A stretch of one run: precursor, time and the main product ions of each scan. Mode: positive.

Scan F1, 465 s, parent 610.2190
355.070 / 999, 356.068 / 438, 221.085 / 331, 357.069 / 326, 281.050 / 272, 400.983 / 181, 326.960 / 151, 283.046 / 132, 73.049 / 131, 355.042 / 125

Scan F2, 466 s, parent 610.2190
355.068 / 999, 281.048 / 293, 221.073 / 200, 355.102 / 137, 371.097 / 134, 400.980 / 120, 221.090 / 115, 356.073 / 112, 266.994 / 100, 327.967 / 99

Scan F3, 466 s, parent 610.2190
355.069 / 999, 267.000 / 775, 356.074 / 535, 281.050 / 422, 221.086 / 239, 222.086 / 218, 283.053 / 199, 357.074 / 178, 73.047 / 160, 489.072 / 115

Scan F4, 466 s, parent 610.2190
355.070 / 999, 356.071 / 553, 281.049 / 386, 221.083 / 241, 267.004 / 196, 357.056 / 179, 357.071 / 174, 266.992 / 157, 282.054 / 94, 400.983 / 90

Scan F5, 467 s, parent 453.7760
413.270 / 999, 414.277 / 838, 301.222 / 687, 371.154 / 570, 413.255 / 559, 411.170 / 508, 371.190 / 466, 311.115 / 442, 285.104 / 291, 135.038 / 256

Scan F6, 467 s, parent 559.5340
229.124 / 999, 247.005 / 803, 194.107 / 552, 133.085 / 514, 542.504 / 374, 268.209 / 357, 353.254 / 339, 333.203 / 321, 375.190 / 303, 526.469 / 303

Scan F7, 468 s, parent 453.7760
413.262 / 999, 372.163 / 556, 414.279 / 556, 411.161 / 443, 318.838 / 290, 229.116 / 250, 415.175 / 234, 385.143 / 218, 151.866 / 185, 194.039 / 185

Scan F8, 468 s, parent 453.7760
399.212 / 999, 371.170 / 863, 411.158 / 597, 413.255 / 581, 114.060 / 507, 184.141 / 492, 452.209 / 432, 309.089 / 388, 372.180 / 388, 145.098 / 327

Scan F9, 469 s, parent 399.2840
336.116 / 999, 341.024 / 741, 125.107 / 709, 213.057 / 676, 283.262 / 612, 323.040 / 548, 179.144 / 516, 183.104 / 516, 356.119 / 419, 357.152 / 417

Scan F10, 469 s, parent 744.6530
89.061 / 999, 685.558 / 397, 133.093 / 282, 177.106 / 274, 178.125 / 183, 684.550 / 169, 434.172 / 155, 358.339 / 142, 139.145 / 141, 367.313 / 132

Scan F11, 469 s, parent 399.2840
276.785 / 999, 133.087 / 599, 273.810 / 559, 353.161 / 519, 153.145 / 459, 362.274 / 439, 97.105 / 340, 337.029 / 340, 357.122 / 320, 359.103 / 319

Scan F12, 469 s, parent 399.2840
212.972 / 999, 283.266 / 865, 283.207 / 701, 193.054 / 641, 235.049 / 477, 171.012 / 388, 382.411 / 373, 274.804 / 283, 357.346 / 238, 358.144 / 238

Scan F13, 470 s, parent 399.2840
293.034 / 999, 353.185 / 649, 151.020 / 633, 175.097 / 566, 355.233 / 416, 360.152 / 366, 362.341 / 366, 326.977 / 350, 342.286 / 350, 317.118 / 300

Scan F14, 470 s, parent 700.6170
117.091 / 999, 522.138 / 999, 406.348 / 881, 351.062 / 823, 314.281 / 803, 255.895 / 744, 441.309 / 744, 635.321 / 666, 503.300 / 627, 571.475 / 627

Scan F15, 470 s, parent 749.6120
226.914 / 999, 181.938 / 932, 280.280 / 414, 263.024 / 340, 698.906 / 326, 688.105 / 289, 177.072 / 244, 386.295 / 244, 496.423 / 244, 583.305 / 244

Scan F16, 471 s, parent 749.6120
647.278 / 999, 377.207 / 977, 429.104 / 571, 693.715 / 516, 227.210 / 351, 217.099 / 307, 747.571 / 274, 505.352 / 263, 322.234 / 252, 703.387 / 230

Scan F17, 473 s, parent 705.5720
283.259 / 999, 663.530 / 656, 645.490 / 641, 502.791 / 612, 551.335 / 567, 409.147 / 537, 227.196 / 492, 532.350 / 492, 255.237 / 358, 438.971 / 358

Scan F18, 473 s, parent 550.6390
509.584 / 999, 539.965 / 790, 389.194 / 652, 197.075 / 520, 187.091 / 462, 313.186 / 417, 508.589 / 387, 311.293 / 358, 511.361 / 313, 134.089 / 298

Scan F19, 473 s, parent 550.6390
177.122 / 999, 133.137 / 777, 289.958 / 411, 536.314 / 266, 133.086 / 255, 509.469 / 255, 536.760 / 244, 506.158 / 222, 267.081 / 200, 509.598 / 189

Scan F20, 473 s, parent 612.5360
356.069 / 999, 357.066 / 960, 355.067 / 865, 221.083 / 512, 281.050 / 424, 283.045 / 348, 595.482 / 334, 222.084 / 271, 179.932 / 259, 89.061 / 241

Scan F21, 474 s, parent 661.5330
551.335 / 999, 262.214 / 803, 483.172 / 710, 607.386 / 656, 454.331 / 435, 495.263 / 415, 283.278 / 341, 379.329 / 268, 136.065 / 248, 239.183 / 241

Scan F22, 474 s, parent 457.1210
411.160 / 999, 287.102 / 707, 400.977 / 384, 326.964 / 361, 285.101 / 346, 385.157 / 346, 311.108 / 300, 289.126 / 200, 425.223 / 184, 301.089 / 177

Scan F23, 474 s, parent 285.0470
155.068 / 999, 269.010 / 987, 247.019 / 853, 214.895 / 668, 117.096 / 599, 247.007 / 596, 175.997 / 528, 215.888 / 524, 218.884 / 493, 285.049 / 493

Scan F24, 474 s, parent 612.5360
355.070 / 999, 357.065 / 816, 356.069 / 714, 595.478 / 592, 221.083 / 579, 222.082 / 502, 266.997 / 369, 89.060 / 295, 281.053 / 264, 133.083 / 250

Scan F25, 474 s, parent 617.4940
539.937 / 999, 269.192 / 543, 457.339 / 250, 102.059 / 235, 177.116 / 206, 102.127 / 200, 191.137 / 191, 448.955 / 191, 391.208 / 184, 223.076 / 176

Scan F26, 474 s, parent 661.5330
551.324 / 999, 658.233 / 565, 651.058 / 556, 644.632 / 433, 601.411 / 339, 267.277 / 320, 552.319 / 311, 503.324 / 273, 495.271 / 236, 645.228 / 236

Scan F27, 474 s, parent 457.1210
371.123 / 999, 438.257 / 856, 327.969 / 690, 372.171 / 642, 391.180 / 523, 223.896 / 497, 175.099 / 452, 269.181 / 452, 205.081 / 428, 285.103 / 404

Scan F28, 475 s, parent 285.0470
201.048 / 999, 173.166 / 829, 136.069 / 687, 217.889 / 658, 149.132 / 601, 156.977 / 457, 216.875 / 457, 245.883 / 457, 266.892 / 457, 215.882 / 450

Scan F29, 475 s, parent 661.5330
379.324 / 999, 572.468 / 926, 551.340 / 806, 607.398 / 773, 495.268 / 588, 609.564 / 575, 339.109 / 550, 379.341 / 493, 626.851 / 438, 607.382 / 414

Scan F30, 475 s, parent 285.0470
216.888 / 999, 215.891 / 754, 245.095 / 528, 159.859 / 429, 95.086 / 396, 244.278 / 320, 243.167 / 283, 225.191 / 239

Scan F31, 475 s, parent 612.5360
357.070 / 999, 356.069 / 935, 355.073 / 873, 221.085 / 456, 281.050 / 297, 282.053 / 251, 268.997 / 250, 267.000 / 248, 268.001 / 225, 222.085 / 181

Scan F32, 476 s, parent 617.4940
217.124 / 999, 328.958 / 826, 572.242 / 807, 579.411 / 692, 537.032 / 634, 599.269 / 634, 371.166 / 538, 150.047 / 480, 89.058 / 461, 560.611 / 442

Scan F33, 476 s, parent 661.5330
307.232 / 999, 645.634 / 782, 552.338 / 767, 607.383 / 709, 378.311 / 637, 265.063 / 565, 479.743 / 521, 551.335 / 521, 319.002 / 478, 255.232 / 449

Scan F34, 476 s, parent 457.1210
411.163 / 999, 285.097 / 502, 220.872 / 484, 375.996 / 386, 418.074 / 221, 143.023 / 196, 311.110 / 190, 363.159 / 159, 377.058 / 141, 417.861 / 129

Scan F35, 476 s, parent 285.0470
185.081 / 999, 204.843 / 703, 204.984 / 703, 268.983 / 666, 194.054 / 629, 116.950 / 518, 175.863 / 518, 247.029 / 518, 129.070 / 510, 151.013 / 481

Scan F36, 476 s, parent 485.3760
485.381 / 999, 467.475 / 6, 227.132 / 5

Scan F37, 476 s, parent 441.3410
400.982 / 999, 358.149 / 832, 320.002 / 527

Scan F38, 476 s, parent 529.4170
441.124 / 999, 449.784 / 339, 483.188 / 322, 425.320 / 252, 405.786 / 236, 278.289 / 189, 309.252 / 181, 321.257 / 165, 400.993 / 165, 501.199 / 142

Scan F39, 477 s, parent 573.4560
281.039 / 999, 453.794 / 722, 136.089 / 477, 105.069 / 289, 269.240 / 233, 363.780 / 233, 556.438 / 233, 416.835 / 222, 310.269 / 200, 383.085 / 200

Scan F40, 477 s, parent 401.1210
283.272 / 999, 364.260 / 980, 89.060 / 871, 133.086 / 641, 117.958 / 452, 274.795 / 452, 89.065 / 408, 327.966 / 396, 384.289 / 377, 139.113 / 339

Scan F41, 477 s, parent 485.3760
485.381 / 999, 400.983 / 13, 315.797 / 7, 243.102 / 5

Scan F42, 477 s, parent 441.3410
272.820 / 999, 400.988 / 380, 264.045 / 261, 325.984 / 204, 402.967 / 175, 337.682 / 125, 414.289 / 125, 357.143 / 119, 89.058 / 113, 360.157 / 108

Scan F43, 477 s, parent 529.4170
415.251 / 999, 404.802 / 604, 329.813 / 470, 102.125 / 403, 311.116 / 326, 408.698 / 326, 285.086 / 248, 495.250 / 230, 368.700 / 220, 377.798 / 211

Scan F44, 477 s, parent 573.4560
266.994 / 999, 401.117 / 848, 573.451 / 650, 383.037 / 605, 133.080 / 545, 447.314 / 500, 554.302 / 454, 535.339 / 409, 406.728 / 363, 363.809 / 358

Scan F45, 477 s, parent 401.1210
102.076 / 999, 399.315 / 884, 283.256 / 828, 320.990 / 685, 362.351 / 599, 385.346 / 513, 386.244 / 513, 108.032 / 485, 314.260 / 456, 360.337 / 428

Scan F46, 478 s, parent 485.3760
485.379 / 999, 177.119 / 34, 332.129 / 28, 447.291 / 15, 468.928 / 13, 323.098 / 13, 402.183 / 13, 309.099 / 12, 399.060 / 12, 287.155 / 11

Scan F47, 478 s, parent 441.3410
269.015 / 999, 401.151 / 775, 95.047 / 581, 433.759 / 516, 337.151 / 482, 371.230 / 413, 400.981 / 378, 394.256 / 310, 402.003 / 303, 95.088 / 293

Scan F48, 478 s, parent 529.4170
404.796 / 999, 366.147 / 886, 447.800 / 863, 449.781 / 727, 87.047 / 704, 405.793 / 636, 359.781 / 613, 89.064 / 500, 280.990 / 500, 315.801 / 477

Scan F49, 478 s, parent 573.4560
410.680 / 999, 363.765 / 724, 482.342 / 724, 453.799 / 699, 145.099 / 649, 319.795 / 624, 415.868 / 549, 361.794 / 524, 554.433 / 474, 363.804 / 425

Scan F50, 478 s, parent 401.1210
238.771 / 999, 175.112 / 884, 261.062 / 807, 355.063 / 807, 103.036 / 730, 355.161 / 730, 121.067 / 692, 358.349 / 692, 133.090 / 646, 359.235 / 576

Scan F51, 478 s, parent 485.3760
367.303 / 999, 426.401 / 775, 282.274 / 612, 90.061 / 591, 443.418 / 571, 314.815 / 469, 445.177 / 449, 400.981 / 326, 402.913 / 326, 178.116 / 286

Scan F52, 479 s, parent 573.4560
346.313 / 999, 136.113 / 940, 284.255 / 922, 179.142 / 865, 495.050 / 749, 191.024 / 710, 528.209 / 615, 281.049 / 576, 453.793 / 557, 529.227 / 538

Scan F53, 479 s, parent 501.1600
377.189 / 999, 377.713 / 568, 301.195 / 526, 175.097 / 452, 400.978 / 442, 476.371 / 442, 156.968 / 410, 373.138 / 400, 207.068 / 315, 90.978 / 294

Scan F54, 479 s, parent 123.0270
117.053 / 999, 94.062 / 577, 67.042 / 444, 108.062 / 355

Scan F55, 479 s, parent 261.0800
132.994 / 999, 193.050 / 538, 178.960 / 424, 221.089 / 265, 119.039 / 182, 133.999 / 159, 180.959 / 136, 177.877 / 129, 210.785 / 129, 214.096 / 129

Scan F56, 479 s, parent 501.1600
460.353 / 999, 459.363 / 677, 416.832 / 612, 153.127 / 516, 359.194 / 516, 480.187 / 516, 460.956 / 484, 145.026 / 451, 155.108 / 449, 400.048 / 415

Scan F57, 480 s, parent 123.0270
96.082 / 999, 107.062 / 307

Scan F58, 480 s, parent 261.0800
219.059 / 999, 243.113 / 485, 133.005 / 448, 149.026 / 373, 221.995 / 257, 127.072 / 218, 222.079 / 208, 243.073 / 198, 163.048 / 168, 223.064 / 168

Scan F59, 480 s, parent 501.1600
461.340 / 999, 102.127 / 962, 243.217 / 648, 133.084 / 558, 233.776 / 540, 363.209 / 540, 459.346 / 540, 462.267 / 540, 499.355 / 540, 281.052 / 459

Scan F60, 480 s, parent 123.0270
107.071 / 999, 84.047 / 360

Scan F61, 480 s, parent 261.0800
193.059 / 999, 221.084 / 793, 178.963 / 658, 223.062 / 494, 221.994 / 453, 180.972 / 444, 219.982 / 350, 136.938 / 278, 180.958 / 268, 202.161 / 257

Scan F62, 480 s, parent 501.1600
347.151 / 999, 117.091 / 818, 400.980 / 636, 310.139 / 472, 331.045 / 400, 163.058 / 363, 207.021 / 360, 386.126 / 345, 459.365 / 309, 485.177 / 309

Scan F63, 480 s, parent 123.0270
107.062 / 999

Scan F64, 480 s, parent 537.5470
282.281 / 999, 299.307 / 284, 281.291 / 270, 283.283 / 195, 133.085 / 119, 300.314 / 77, 363.792 / 56, 89.060 / 47, 498.234 / 45, 327.206 / 39

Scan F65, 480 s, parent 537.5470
282.276 / 999, 299.301 / 216, 281.299 / 210, 283.283 / 146, 281.286 / 86, 133.085 / 84, 537.546 / 72, 177.114 / 70, 300.311 / 65, 495.554 / 61

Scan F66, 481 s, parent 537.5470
282.278 / 999, 281.298 / 458, 299.308 / 326, 283.279 / 290, 363.779 / 103, 375.719 / 80, 274.898 / 78, 282.311 / 54, 319.794 / 51, 89.059 / 41

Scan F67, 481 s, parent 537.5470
282.280 / 999, 283.280 / 295, 299.307 / 273, 281.287 / 167, 281.300 / 162, 537.542 / 99, 281.049 / 84, 327.201 / 79, 133.086 / 61, 318.789 / 54

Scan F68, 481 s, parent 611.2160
355.069 / 999, 356.070 / 461, 357.070 / 284, 267.000 / 273, 221.085 / 270, 281.052 / 261, 400.987 / 129, 282.052 / 111, 222.086 / 92, 267.998 / 84

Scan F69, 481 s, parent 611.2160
355.070 / 999, 356.070 / 426, 266.999 / 321, 357.067 / 286, 221.085 / 274, 281.051 / 267, 400.980 / 120, 282.052 / 119, 415.035 / 117, 73.048 / 107

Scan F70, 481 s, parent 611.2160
355.071 / 999, 356.070 / 401, 357.068 / 357, 221.086 / 310, 266.998 / 308, 281.052 / 209, 400.983 / 120, 415.034 / 99, 282.049 / 99, 222.085 / 91

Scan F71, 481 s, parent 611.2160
355.071 / 999, 356.070 / 507, 267.001 / 277, 221.086 / 269, 357.070 / 248, 281.053 / 226, 267.997 / 155, 73.048 / 115, 282.051 / 104, 147.068 / 73

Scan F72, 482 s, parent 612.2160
356.069 / 999, 355.072 / 956, 357.069 / 794, 221.086 / 494, 266.998 / 299, 281.051 / 297, 358.069 / 235, 223.081 / 171, 282.052 / 164, 283.053 / 158

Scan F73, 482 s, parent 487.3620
487.357 / 999, 249.214 / 49, 400.983 / 45, 250.219 / 40, 89.056 / 39, 438.857 / 38, 471.463 / 36, 373.231 / 35, 406.997 / 35, 387.817 / 30

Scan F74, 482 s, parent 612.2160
356.071 / 999, 357.066 / 934, 355.069 / 912, 221.083 / 416, 266.997 / 350, 268.002 / 289, 282.053 / 285, 281.051 / 260, 222.084 / 243, 402.982 / 205

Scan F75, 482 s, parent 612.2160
356.070 / 999, 355.072 / 778, 357.069 / 605, 221.086 / 499, 282.056 / 298, 266.999 / 247, 268.001 / 218, 358.066 / 212, 281.051 / 152, 268.994 / 150

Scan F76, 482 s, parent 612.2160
356.071 / 999, 357.068 / 866, 355.068 / 765, 221.084 / 425, 267.000 / 415, 281.053 / 323, 267.998 / 242, 283.050 / 206, 282.056 / 183, 401.987 / 176

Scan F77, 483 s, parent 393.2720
74.085 / 999, 205.048 / 947, 128.826 / 692, 311.121 / 692, 73.026 / 666, 143.085 / 640, 199.021 / 640, 344.239 / 640, 355.054 / 614, 386.809 / 563

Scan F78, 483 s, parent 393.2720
311.116 / 999, 305.824 / 588, 239.046 / 547, 213.079 / 465, 311.953 / 465, 283.020 / 397, 240.241 / 315, 217.886 / 301, 223.140 / 287, 312.863 / 287

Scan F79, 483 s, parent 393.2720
111.043 / 999, 142.938 / 782, 358.245 / 543, 109.109 / 456, 377.357 / 456, 309.162 / 413, 115.964 / 391, 374.185 / 369, 311.115 / 347, 315.109 / 347

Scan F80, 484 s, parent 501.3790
501.376 / 999, 449.169 / 72, 147.005 / 62, 365.834 / 56, 417.039 / 41, 304.191 / 38, 460.377 / 35, 149.133 / 31, 301.791 / 30, 366.182 / 29

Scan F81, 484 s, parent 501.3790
501.375 / 999, 207.063 / 24, 445.445 / 24, 375.821 / 21, 328.040 / 20, 461.377 / 20, 400.971 / 19, 423.075 / 19, 100.071 / 18, 287.985 / 18

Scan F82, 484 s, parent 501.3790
501.378 / 999, 102.132 / 42, 265.071 / 39, 400.985 / 39, 415.042 / 22, 459.278 / 22, 373.163 / 20, 131.070 / 19, 327.955 / 19, 460.336 / 19

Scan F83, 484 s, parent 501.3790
501.377 / 999, 210.070 / 113, 414.034 / 94, 425.412 / 40, 429.159 / 40, 289.063 / 37, 349.730 / 36, 223.153 / 34, 373.138 / 27, 391.146 / 25

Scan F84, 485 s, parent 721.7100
380.318 / 999, 439.386 / 355, 645.589 / 225, 513.681 / 190, 127.842 / 149, 381.314 / 105, 506.279 / 90, 380.287 / 86, 433.713 / 84, 215.815 / 78

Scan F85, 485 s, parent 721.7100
380.316 / 999, 381.321 / 319, 439.387 / 269, 721.719 / 137, 95.084 / 70, 662.584 / 70, 119.085 / 70, 261.012 / 62, 382.312 / 58, 235.150 / 56

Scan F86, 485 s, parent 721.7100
380.312 / 999, 380.327 / 837, 439.387 / 668, 380.294 / 457, 708.959 / 350, 382.333 / 257, 283.266 / 201, 491.707 / 177, 85.100 / 159, 140.107 / 140

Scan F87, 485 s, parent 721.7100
380.313 / 999, 439.389 / 338, 116.071 / 252, 380.288 / 128, 259.074 / 125, 381.308 / 114, 440.389 / 108, 549.490 / 86, 382.317 / 83, 378.304 / 83

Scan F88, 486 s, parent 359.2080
320.192 / 999, 350.702 / 610, 315.140 / 406, 92.108 / 350, 325.150 / 271, 249.061 / 254, 108.022 / 243, 313.200 / 243, 271.255 / 203, 76.063 / 164

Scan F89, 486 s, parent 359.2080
312.121 / 999, 285.038 / 711, 219.061 / 557, 251.048 / 519, 177.113 / 384, 291.045 / 339, 259.946 / 327, 321.064 / 327, 291.028 / 314, 201.889 / 269

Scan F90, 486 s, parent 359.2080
318.254 / 999, 318.238 / 886, 313.111 / 635, 330.062 / 588, 164.983 / 584, 320.933 / 541, 354.885 / 494, 327.770 / 423, 135.925 / 400, 235.857 / 376

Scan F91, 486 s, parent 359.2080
359.212 / 999, 91.053 / 235, 345.173 / 200, 321.030 / 171, 268.984 / 128, 276.034 / 128, 149.135 / 121, 235.851 / 121, 132.979 / 120, 254.963 / 114

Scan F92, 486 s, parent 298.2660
215.889 / 999, 209.804 / 539, 282.275 / 390, 257.266 / 351, 217.890 / 345, 256.266 / 326, 269.202 / 283, 160.831 / 274, 117.964 / 259, 115.963 / 197

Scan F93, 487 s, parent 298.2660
215.888 / 999, 215.900 / 407, 217.884 / 259, 215.022 / 159, 281.056 / 131, 256.259 / 117, 186.090 / 112, 176.860 / 105, 115.056 / 91, 235.120 / 91

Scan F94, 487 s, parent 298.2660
215.887 / 999, 159.117 / 228, 281.048 / 180, 219.880 / 132, 233.903 / 125, 256.298 / 121, 257.261 / 121, 115.964 / 114, 176.857 / 110, 201.875 / 92

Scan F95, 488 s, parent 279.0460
201.047 / 999, 242.108 / 217, 201.028 / 145, 198.092 / 130, 202.055 / 120, 219.064 / 117, 201.138 / 94, 156.081 / 78, 261.226 / 71, 224.209 / 68

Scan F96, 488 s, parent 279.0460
201.046 / 999, 224.093 / 177, 237.999 / 165, 173.053 / 154, 265.258 / 113, 202.058 / 110, 247.238 / 52, 264.170 / 49, 241.902 / 46, 263.140 / 41

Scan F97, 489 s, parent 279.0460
201.047 / 999, 202.050 / 220, 195.999 / 108, 260.114 / 108, 277.033 / 104, 121.107 / 100, 179.007 / 88, 186.032 / 79, 149.128 / 72, 151.006 / 72

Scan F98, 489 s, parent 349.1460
282.142 / 999, 331.154 / 861, 227.036 / 603, 221.045 / 465, 268.062 / 465, 327.287 / 448, 312.095 / 344, 105.067 / 310, 77.002 / 306, 309.103 / 293

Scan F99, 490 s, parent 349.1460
268.053 / 999, 331.191 / 452, 332.948 / 396, 312.028 / 358, 103.032 / 339, 221.860 / 339, 309.089 / 339, 162.870 / 331, 191.006 / 320, 275.208 / 320

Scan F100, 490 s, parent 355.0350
266.997 / 999, 215.862 / 884, 311.104 / 774, 282.768 / 679, 226.203 / 545, 287.013 / 460, 137.133 / 398, 193.875 / 375, 233.858 / 375, 176.832 / 351

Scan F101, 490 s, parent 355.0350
268.003 / 999, 266.994 / 897, 311.101 / 754, 73.049 / 734, 198.896 / 591, 289.126 / 490, 191.108 / 469, 295.162 / 448, 234.031 / 428, 214.962 / 367

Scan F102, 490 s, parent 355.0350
311.105 / 999, 266.999 / 935, 267.999 / 881, 268.994 / 365, 114.987 / 333, 296.251 / 333, 341.028 / 312, 182.926 / 226, 210.875 / 226, 231.012 / 226

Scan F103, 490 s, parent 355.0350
311.113 / 999, 285.085 / 515, 267.011 / 469, 200.104 / 429, 266.998 / 397, 217.002 / 265, 87.050 / 239, 160.998 / 234, 253.180 / 234, 316.094 / 219

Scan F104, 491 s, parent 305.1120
267.004 / 999, 263.050 / 462, 177.998 / 373, 193.867 / 267, 184.874 / 214, 242.987 / 211, 166.123 / 211, 151.031 / 210, 267.020 / 197, 235.795 / 194

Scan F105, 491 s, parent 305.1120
267.000 / 999, 287.125 / 296, 288.132 / 290, 139.043 / 214, 264.194 / 214, 212.241 / 195, 268.074 / 170, 268.006 / 132, 268.984 / 132, 267.023 / 124

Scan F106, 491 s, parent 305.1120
267.000 / 999, 265.025 / 431, 267.997 / 353, 287.125 / 292, 269.086 / 246, 268.969 / 200, 204.083 / 168, 156.894 / 148, 268.983 / 121, 160.875 / 119

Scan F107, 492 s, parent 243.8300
242.284 / 999, 207.029 / 204, 160.950 / 165, 114.959 / 117, 189.107 / 106, 207.038 / 75, 83.075 / 48, 227.069 / 46

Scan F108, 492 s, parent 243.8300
242.283 / 999, 110.080 / 921, 219.049 / 319, 227.095 / 235, 242.301 / 204, 229.182 / 197, 203.013 / 169, 215.144 / 169, 220.055 / 160, 62.980 / 138

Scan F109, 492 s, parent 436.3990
138.129 / 999, 415.313 / 687, 408.414 / 605, 268.305 / 597, 270.319 / 356, 93.072 / 284, 166.125 / 271, 133.087 / 206, 417.462 / 206, 139.132 / 202

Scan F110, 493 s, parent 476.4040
476.408 / 999, 396.115 / 209, 316.153 / 83, 437.140 / 71, 415.132 / 45, 398.116 / 26, 397.121 / 25, 414.122 / 18, 414.143 / 16, 140.062 / 16

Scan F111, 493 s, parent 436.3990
138.130 / 999, 166.123 / 290, 93.071 / 220, 398.232 / 195, 268.298 / 170, 121.105 / 138, 408.418 / 136, 357.153 / 125, 81.062 / 98, 396.427 / 93

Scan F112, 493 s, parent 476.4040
476.407 / 999, 396.117 / 197, 398.098 / 70, 397.110 / 40, 305.066 / 17, 373.099 / 17, 239.143 / 14, 205.058 / 12, 204.051 / 10, 397.087 / 10

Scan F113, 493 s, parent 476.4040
476.407 / 999, 396.113 / 115, 398.108 / 112, 161.100 / 30, 289.061 / 26, 397.117 / 21, 317.164 / 15, 133.087 / 14, 414.120 / 14, 371.157 / 12

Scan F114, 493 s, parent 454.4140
436.413 / 999, 138.130 / 714, 166.123 / 576, 437.415 / 319, 268.305 / 260, 270.318 / 241, 139.132 / 189, 408.411 / 164, 79.055 / 147, 411.162 / 139

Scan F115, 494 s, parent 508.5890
508.582 / 999, 426.143 / 28, 402.986 / 24, 427.135 / 22, 331.184 / 22, 400.983 / 19, 222.111 / 18, 405.801 / 18, 489.038 / 18, 220.060 / 15

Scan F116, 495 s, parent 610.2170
355.070 / 999, 356.070 / 317, 221.084 / 294, 281.052 / 233, 266.999 / 223, 357.067 / 200, 400.985 / 106, 415.034 / 91, 73.047 / 79, 268.001 / 72

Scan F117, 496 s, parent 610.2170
355.071 / 999, 356.070 / 327, 267.000 / 287, 281.052 / 233, 221.085 / 228, 357.067 / 155, 400.986 / 102, 73.048 / 83, 222.084 / 76, 282.052 / 68

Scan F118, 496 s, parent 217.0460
133.931 / 999, 94.902 / 383, 137.925 / 383, 135.924 / 308, 198.030 / 300, 78.071 / 275, 201.050 / 266, 201.140 / 233, 177.105 / 225, 198.095 / 191

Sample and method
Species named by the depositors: Lecanicillium psalliotae
MS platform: Xevo TQ MS
This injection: strain: H35
Data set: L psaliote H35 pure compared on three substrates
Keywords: Hyperparasite fungi
MassIVE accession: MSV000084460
